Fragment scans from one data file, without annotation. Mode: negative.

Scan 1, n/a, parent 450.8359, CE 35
strong (>30%): 330.787
medium (5-30%): 352.751
weak (<5%): 370.825

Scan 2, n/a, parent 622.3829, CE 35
strong (>30%): 446.308
medium (5-30%): 447.210

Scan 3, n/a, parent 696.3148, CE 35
strong (>30%): 432.202
medium (5-30%): 263.103 431.970 433.206 598.739
weak (<5%): 432.973 554.690 597.863

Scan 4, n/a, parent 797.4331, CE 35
strong (>30%): 465.249
medium (5-30%): 466.252
weak (<5%): 331.175 778.437

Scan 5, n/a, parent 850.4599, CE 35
strong (>30%): 541.265 662.315
medium (5-30%): 542.268 663.319
weak (<5%): 525.271 539.249 551.285 581.296 641.190

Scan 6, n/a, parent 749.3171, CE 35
strong (>30%): 539.301
medium (5-30%): 540.305

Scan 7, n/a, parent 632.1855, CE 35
strong (>30%): 534.207
medium (5-30%): 535.211
weak (<5%): 388.093 534.758

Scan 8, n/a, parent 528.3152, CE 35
strong (>30%): 448.266
medium (5-30%): 449.228

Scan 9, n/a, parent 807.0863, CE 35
strong (>30%): 397.002
medium (5-30%): 398.006 585.017
weak (<5%): 600.982 601.986

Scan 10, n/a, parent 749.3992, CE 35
strong (>30%): 445.220
medium (5-30%): 304.166 427.209 444.212 446.223 539.249 595.349 677.377 704.297 731.388
weak (<5%): 260.176 375.203 481.244 536.324 540.253 678.380

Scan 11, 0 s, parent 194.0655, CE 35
strong (>30%): 150.071
medium (5-30%): 151.075
weak (<5%): 100.014 137.038

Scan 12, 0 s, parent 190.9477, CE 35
strong (>30%): 146.891

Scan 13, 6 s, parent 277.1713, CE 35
strong (>30%): 127.125 134.050 174.973 233.177 234.008 264.922
medium (5-30%): 107.060 121.041 135.058 147.022 205.179 231.893 234.180 248.947

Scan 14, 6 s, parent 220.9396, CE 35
strong (>30%): 148.954
weak (<5%): 149.954 177.912 192.934 208.906

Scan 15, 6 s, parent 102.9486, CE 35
strong (>30%): 56.943 58.959

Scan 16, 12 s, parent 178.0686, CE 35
strong (>30%): 133.957
weak (<5%): 134.922 134.987

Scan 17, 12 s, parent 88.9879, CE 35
strong (>30%): 60.993

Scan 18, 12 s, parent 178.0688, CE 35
strong (>30%): 134.060
weak (<5%): 134.954

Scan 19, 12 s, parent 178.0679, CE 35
strong (>30%): 134.073
weak (<5%): 135.077

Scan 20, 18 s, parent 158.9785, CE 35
strong (>30%): 114.974
weak (<5%): 115.852 115.895

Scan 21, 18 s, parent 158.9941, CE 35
strong (>30%): 114.976

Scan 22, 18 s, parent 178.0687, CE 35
strong (>30%): 133.977
weak (<5%): 134.972 134.980

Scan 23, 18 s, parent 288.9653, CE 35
strong (>30%): 174.925
medium (5-30%): 244.928
weak (<5%): 159.001 159.012

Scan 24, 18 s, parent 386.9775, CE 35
strong (>30%): 272.979
medium (5-30%): 273.888

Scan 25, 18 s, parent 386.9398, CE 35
strong (>30%): 272.938
medium (5-30%): 273.826

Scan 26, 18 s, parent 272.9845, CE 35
strong (>30%): 158.993
medium (5-30%): 130.996 159.994 228.991 244.987
weak (<5%): 216.990

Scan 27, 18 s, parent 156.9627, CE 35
strong (>30%): 128.968
medium (5-30%): 102.988 112.973 129.968
weak (<5%): 68.983 74.993 129.004

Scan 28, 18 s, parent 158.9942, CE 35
strong (>30%): 115.010

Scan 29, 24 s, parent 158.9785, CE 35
strong (>30%): 115.010
weak (<5%): 115.959

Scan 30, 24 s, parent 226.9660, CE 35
strong (>30%): 158.882
weak (<5%): 159.923 159.971

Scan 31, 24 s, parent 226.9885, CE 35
strong (>30%): 158.852
weak (<5%): 159.870 159.902

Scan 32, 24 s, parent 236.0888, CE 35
strong (>30%): 168.018
weak (<5%): 169.059 169.075

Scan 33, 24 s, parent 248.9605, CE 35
strong (>30%): 112.956 180.917

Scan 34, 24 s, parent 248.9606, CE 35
strong (>30%): 112.987 180.959

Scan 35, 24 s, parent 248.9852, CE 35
strong (>30%): 112.939 180.918

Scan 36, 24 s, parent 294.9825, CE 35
strong (>30%): 226.946
weak (<5%): 227.863 227.897

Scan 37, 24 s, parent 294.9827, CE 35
strong (>30%): 226.891
weak (<5%): 227.869 227.912

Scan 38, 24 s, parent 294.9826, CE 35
strong (>30%): 226.904
weak (<5%): 227.857 227.913

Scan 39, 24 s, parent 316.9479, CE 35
strong (>30%): 248.882
medium (5-30%): 180.942

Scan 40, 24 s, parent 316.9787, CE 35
strong (>30%): 248.880
medium (5-30%): 180.925

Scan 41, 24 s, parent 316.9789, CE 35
strong (>30%): 248.874
weak (<5%): 112.969 180.880 180.930

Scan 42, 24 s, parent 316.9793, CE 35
strong (>30%): 248.887
medium (5-30%): 180.984

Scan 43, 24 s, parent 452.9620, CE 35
strong (>30%): 316.974 384.968
medium (5-30%): 248.980 317.978
weak (<5%): 180.986

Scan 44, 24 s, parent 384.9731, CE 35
strong (>30%): 248.917 316.886

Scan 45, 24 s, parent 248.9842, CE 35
strong (>30%): 112.996
medium (5-30%): 180.990
weak (<5%): 114.000

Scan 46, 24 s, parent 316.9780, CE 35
strong (>30%): 112.996 248.984
medium (5-30%): 180.990
weak (<5%): 249.988

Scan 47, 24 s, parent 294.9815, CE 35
strong (>30%): 226.987
medium (5-30%): 158.993 227.989

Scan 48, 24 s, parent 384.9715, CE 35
strong (>30%): 248.984 316.978
medium (5-30%): 112.996 180.990
weak (<5%): 249.988 317.982

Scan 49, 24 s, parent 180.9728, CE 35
strong (>30%): 112.985

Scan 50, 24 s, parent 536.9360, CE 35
strong (>30%): 248.986 316.980 384.973 400.948 452.966
medium (5-30%): 385.977 453.970 468.942
weak (<5%): 180.992 317.983 332.955 401.952 469.946

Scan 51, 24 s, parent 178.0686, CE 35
strong (>30%): 133.986

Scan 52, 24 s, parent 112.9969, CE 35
strong (>30%): 85.038
medium (5-30%): 69.003
weak (<5%): 57.040 95.023

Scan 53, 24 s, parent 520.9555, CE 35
strong (>30%): 384.968 452.961
medium (5-30%): 248.981 316.974 385.972
weak (<5%): 453.965

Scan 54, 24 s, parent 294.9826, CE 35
strong (>30%): 226.923
weak (<5%): 227.883 227.903

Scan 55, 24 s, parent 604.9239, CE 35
strong (>30%): 316.974 384.967 452.961 468.936 520.954
medium (5-30%): 248.980 400.943 453.965 521.958 536.930
weak (<5%): 317.978 332.949 385.971 469.939 537.933

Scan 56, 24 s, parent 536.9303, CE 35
strong (>30%): 248.980 316.974 384.967 400.943 452.961
medium (5-30%): 385.971 453.964 468.936
weak (<5%): 180.986 317.977 332.949 401.946 469.940

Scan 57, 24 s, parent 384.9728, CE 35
strong (>30%): 248.903 316.884

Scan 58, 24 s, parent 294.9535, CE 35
strong (>30%): 226.898
medium (5-30%): 227.891

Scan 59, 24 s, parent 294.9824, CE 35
strong (>30%): 226.915
medium (5-30%): 227.889

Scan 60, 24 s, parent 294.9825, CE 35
strong (>30%): 226.934
medium (5-30%): 227.903

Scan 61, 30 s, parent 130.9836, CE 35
strong (>30%): 102.989
medium (5-30%): 113.034
weak (<5%): 74.993 86.999 87.993 103.988

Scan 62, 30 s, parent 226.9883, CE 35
strong (>30%): 158.912
weak (<5%): 159.918 159.926

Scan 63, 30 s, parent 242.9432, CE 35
strong (>30%): 174.956
medium (5-30%): 124.007 156.010 158.978 176.044
weak (<5%): 96.960 153.030 175.959

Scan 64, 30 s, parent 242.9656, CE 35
strong (>30%): 174.971 176.060
medium (5-30%): 158.992
weak (<5%): 175.975

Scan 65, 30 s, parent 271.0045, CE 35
strong (>30%): 123.936

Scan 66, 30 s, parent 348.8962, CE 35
strong (>30%): 264.870
weak (<5%): 181.007

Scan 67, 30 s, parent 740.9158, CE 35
strong (>30%): 316.978 384.971 452.965 520.958 588.952 604.927 656.945
medium (5-30%): 248.984 453.969 468.940 521.962 536.934 589.955 605.931 657.949 672.921
weak (<5%): 400.947 673.925

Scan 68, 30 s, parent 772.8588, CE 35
strong (>30%): 316.971 384.965 452.958 468.934 536.927 552.903 604.920 620.896 688.889
medium (5-30%): 248.978 332.947 400.940 484.909 520.952 621.899 636.871 689.893 704.866

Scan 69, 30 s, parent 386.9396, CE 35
strong (>30%): 272.958
medium (5-30%): 273.960
weak (<5%): 158.978

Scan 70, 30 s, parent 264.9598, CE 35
strong (>30%): 112.996 180.990
weak (<5%): 114.000 178.974

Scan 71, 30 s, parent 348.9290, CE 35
strong (>30%): 264.960
medium (5-30%): 112.996 180.990 282.085
weak (<5%): 213.105 262.944 265.963

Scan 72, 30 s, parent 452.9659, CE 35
strong (>30%): 316.979 384.973
medium (5-30%): 248.986 317.982
weak (<5%): 180.992 385.975

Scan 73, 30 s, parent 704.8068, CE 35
strong (>30%): 316.947 400.908 468.896 536.883 552.857 620.844
medium (5-30%): 248.960 332.921 384.935 416.883 452.922 484.870 553.861 568.831 621.848 636.819
weak (<5%): 469.899 537.886

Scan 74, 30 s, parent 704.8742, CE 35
strong (>30%): 316.980 400.949 468.942 536.936 552.911 620.904
medium (5-30%): 248.986 332.956 384.974 416.924 452.967 484.918 553.915 568.887 621.908 636.881
weak (<5%): 537.940 568.957
